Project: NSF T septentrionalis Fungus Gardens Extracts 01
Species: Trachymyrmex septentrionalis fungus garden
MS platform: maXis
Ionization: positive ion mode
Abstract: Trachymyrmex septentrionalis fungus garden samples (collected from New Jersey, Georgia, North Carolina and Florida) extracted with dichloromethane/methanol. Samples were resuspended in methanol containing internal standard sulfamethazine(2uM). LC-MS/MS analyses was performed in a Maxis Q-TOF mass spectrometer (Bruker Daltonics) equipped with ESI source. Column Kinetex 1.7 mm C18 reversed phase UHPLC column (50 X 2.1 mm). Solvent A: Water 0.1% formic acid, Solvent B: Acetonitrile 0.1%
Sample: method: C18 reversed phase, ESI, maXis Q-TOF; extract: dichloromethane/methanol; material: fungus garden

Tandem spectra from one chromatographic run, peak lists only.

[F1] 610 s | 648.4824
strong (>30%): 286.144 378.227 406.221 364.356 322.162 527.362 177.089 304.156
medium (5-30%): 360.215 287.147 401.220 245.115 646.253 379.224 193.123 275.082 490.351 332.221

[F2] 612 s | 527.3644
strong (>30%): 401.223 275.083 527.364
medium (5-30%): 402.227 276.086 199.052
weak (<5%): 325.193 403.233 277.090 181.042 361.266 415.240 275.135 359.266

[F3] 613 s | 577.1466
strong (>30%): 410.160 339.337 187.114
medium (5-30%): 411.167 243.176 354.097 340.337 244.180 322.308 227.197 382.164 215.178 412.159 355.100 577.151 261.131
weak (<5%): 323.311 383.168

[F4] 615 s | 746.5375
strong (>30%): 591.496 688.514 367.284 394.412 215.164 354.365 605.512 744.565 743.529 743.559 689.524 395.321 685.501 217.105 381.297 742.502 744.390 350.255

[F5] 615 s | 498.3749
strong (>30%): 207.115 496.394 496.339 496.498
medium (5-30%): 208.119 496.448 332.250 286.122 333.266 479.339 203.178 262.172 495.353 272.114 457.351 193.154 437.414 450.395

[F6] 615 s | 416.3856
strong (>30%): 416.390 414.406 414.275
medium (5-30%): 414.316 220.208 397.349 413.379 354.378 293.191 307.238 181.986 264.182 414.240 199.147 286.164 317.221 359.272 195.117

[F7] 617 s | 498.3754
strong (>30%): 207.117 332.251
medium (5-30%): 496.485 241.103 496.385 208.120 495.393 213.158 482.322 495.475 232.131 415.336 495.425 456.244 259.203 226.214 298.192 300.234

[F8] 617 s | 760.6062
strong (>30%): 760.607 498.379
medium (5-30%): 197.082 499.386 346.253 480.368 184.078 276.264 368.381 500.380
weak (<5%): 758.547 197.144 308.287 757.533 189.086 483.289 356.201 185.077

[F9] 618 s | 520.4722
strong (>30%): 224.237 270.244
medium (5-30%): 225.241
weak (<5%): 238.252 390.189 518.479 242.243 466.330 448.437 268.205 271.240 251.050 226.247 502.406 237.897 195.016 255.131 256.143

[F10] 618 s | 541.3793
strong (>30%): 401.224 275.082 527.363 541.384
medium (5-30%): 415.239 402.228 375.291 539.454 416.241 276.085 319.296 524.477 344.236 260.203 374.250 199.053 199.149 373.289

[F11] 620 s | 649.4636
strong (>30%): 649.466 647.446
medium (5-30%): 537.340 535.325 213.080 304.150 322.167 527.367 477.323
weak (<5%): 590.442 528.364 536.322 412.304 646.529 346.275 573.309 336.344 405.203

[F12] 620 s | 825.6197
strong (>30%): 334.166 352.176 335.166
medium (5-30%): 353.180 825.614 288.158 242.157 306.177 316.153 823.545 483.239 261.143 289.161 260.164 389.212 370.186 821.589 350.157

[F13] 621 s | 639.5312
strong (>30%): 308.297
medium (5-30%): 475.277 324.257 211.062 323.271 309.296 341.284 351.300 473.201 339.236 193.055 296.195 336.319 305.251 359.282 637.539 332.975 476.266

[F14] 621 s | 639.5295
strong (>30%): 308.293 475.277
medium (5-30%): 324.256 305.260 341.279 325.262 453.216 401.220 251.048 193.049 639.534 323.267 351.295 309.295 332.964 451.204 473.204 263.242

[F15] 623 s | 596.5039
strong (>30%): 596.505 310.310 376.319
medium (5-30%): 327.079 377.323 453.223 251.044 311.313 579.361 541.372 271.205 454.231 231.176 261.227 205.161 309.295 419.328 205.198

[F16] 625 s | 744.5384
strong (>30%): 744.534
medium (5-30%): 308.149 742.522 251.088 684.521 632.412 309.150 572.386
weak (<5%): 685.528 253.106 269.107 290.134 310.153 244.129 271.122 741.520 305.177 687.501

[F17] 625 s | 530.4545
strong (>30%): 430.225 530.461 167.996 431.224 402.224 275.081 528.446 403.231 224.244 364.288
medium (5-30%): 432.227 401.220 365.278 362.263 450.337 528.378 528.522 514.476

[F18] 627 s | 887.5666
strong (>30%): 609.269 607.252 887.575 547.234 608.255
medium (5-30%): 885.540 610.275 606.242 548.232 309.278 885.634 549.242 885.418 200.123 883.522 799.549 857.554 278.225

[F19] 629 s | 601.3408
strong (>30%): 601.337
medium (5-30%): 542.389 599.514 327.082 329.084 598.500 319.220 455.216 264.235 401.229 328.081 598.555
weak (<5%): 378.326 253.739 456.225 598.417 599.447 543.379

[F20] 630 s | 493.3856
strong (>30%): 381.260 493.387
medium (5-30%): 269.137 382.264 491.444 490.442 383.277
weak (<5%): 330.231 270.133 368.182 420.320 418.260 223.131 261.258 489.408 491.384 303.820 491.235

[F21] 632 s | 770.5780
strong (>30%): 204.088 186.078
medium (5-30%): 197.080 768.566 211.148 255.210 205.092 767.550 752.574
weak (<5%): 478.313 195.003 455.790 421.256 550.481 168.070 206.052 259.716 362.328

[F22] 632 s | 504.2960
strong (>30%): 502.428 167.995 338.257 263.235
medium (5-30%): 502.359 284.294 414.370 223.119 340.072 261.082 339.254 264.192 486.432 321.223 246.230 284.227 502.497 501.430

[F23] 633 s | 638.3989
strong (>30%): 453.218 327.077 579.360
medium (5-30%): 454.224 580.362 328.081 310.312 323.267 305.263 324.263
weak (<5%): 341.284 325.196 455.226 251.045 338.345 401.219 581.368 190.123

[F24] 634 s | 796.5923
strong (>30%): 204.087 186.077
medium (5-30%): 793.562 792.563 205.089 794.570 187.080
weak (<5%): 794.457 217.107 793.464 576.509 792.452 794.630 297.281 538.336 713.388 710.364 712.365

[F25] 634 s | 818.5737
strong (>30%): 818.575
medium (5-30%): 536.322 345.217
weak (<5%): 564.351 537.319 565.355 538.330 814.572 615.499 757.546 816.602 226.068 477.296 816.426 345.260 221.132 536.259 519.255

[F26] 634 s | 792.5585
strong (>30%): 204.088 792.557 186.078
medium (5-30%): 790.438 536.318 789.549 712.374 710.384 217.103 708.357 575.508 790.555
weak (<5%): 788.575 711.389 733.551 348.147 311.258 227.072

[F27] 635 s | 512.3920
strong (>30%): 254.249 510.495 346.262 512.397 344.245 207.123
medium (5-30%): 283.285 510.422 282.286 255.250 343.240 303.205 283.307 199.098 428.296 497.401 271.260 261.228

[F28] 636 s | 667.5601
strong (>30%): 351.299 373.284 369.310 352.289 300.286 667.562 333.293 237.218 264.271
medium (5-30%): 282.279 311.294 353.282 650.658 651.647 362.295 309.305 349.287 327.081

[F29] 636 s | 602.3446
strong (>30%): 602.347 301.215
medium (5-30%): 258.232 599.527 257.234 564.364 600.493 241.199 599.317 219.138 302.204 266.002 185.145 415.233 245.231 320.294 308.288 243.056

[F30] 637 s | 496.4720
strong (>30%): 494.472 226.251 212.238
medium (5-30%): 272.260 330.247 493.468 333.249 493.421 213.241 418.298 287.180 223.152 245.232 287.260 203.095 299.212 493.327 233.123
